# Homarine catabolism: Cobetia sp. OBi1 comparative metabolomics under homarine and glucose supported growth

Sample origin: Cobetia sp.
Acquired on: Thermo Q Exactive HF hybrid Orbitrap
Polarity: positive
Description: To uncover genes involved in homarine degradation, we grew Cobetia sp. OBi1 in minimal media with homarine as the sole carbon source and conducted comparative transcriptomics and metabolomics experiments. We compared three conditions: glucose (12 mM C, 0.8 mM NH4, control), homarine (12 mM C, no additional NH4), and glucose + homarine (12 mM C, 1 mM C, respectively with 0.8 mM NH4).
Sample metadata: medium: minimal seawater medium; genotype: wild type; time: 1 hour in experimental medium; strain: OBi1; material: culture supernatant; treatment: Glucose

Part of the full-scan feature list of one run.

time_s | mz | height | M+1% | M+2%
532 | 106.053 | 4.5e4 | - | -
532 | 514.091 | 4.2e4 | - | -
532 | 507.012 | 3.6e4 | - | -
532 | 227.409 | 2.5e4 | - | -
532 | 275.992 | 1.2e5 | - | -
532 | 105.045 | 4.9e4 | - | -
532 | 227.212 | 3.0e4 | - | -
532 | 246.134 | 2.4e4 | - | -
532 | 117.114 | 2.3e4 | - | -
532 | 326.175 | 2.2e4 | - | -
532 | 199.054 | 2.2e4 | - | -
532 | 115.095 | 2.2e4 | - | -
532 | 485.030 | 1.9e4 | - | -
533 | 174.149 | 2.8e4 | - | -
533 | 84.058 | 2.8e4 | - | -
533 | 355.935 | 2.2e4 | - | -
533 | 474.894 | 2.1e4 | - | -
533 | 708.512 | 1.9e4 | - | -
533 | 358.130 | 1.8e4 | - | -
534 | 93.045 | 4.1e4 | - | -
534 | 175.072 | 2.0e4 | - | -
534 | 189.114 | 1.7e4 | - | -
535 | 207.124 | 2.0e4 | - | -
536 | 124.040 | 9.8e4 | - | -
536 | 291.965 | 4.5e4 | - | -
536 | 117.074 | 4.1e4 | - | -
536 | 89.072 | 4.0e4 | - | -
536 | 213.060 | 3.1e4 | - | -
536 | 465.098 | 2.5e4 | - | -
536 | 417.147 | 1.8e4 | - | -
537 | 243.134 | 5.0e4 | - | -
537 | 196.061 | 3.2e4 | - | -
537 | 354.170 | 2.9e4 | - | -
537 | 359.202 | 2.4e4 | - | -
538 | 211.048 | 1.3e5 | - | -
538 | 247.166 | 2.6e4 | - | -
538 | 220.170 | 2.4e4 | - | -
538 | 334.203 | 2.2e4 | - | -
538 | 231.077 | 2.1e4 | - | -
538 | 160.023 | 2.0e4 | - | -
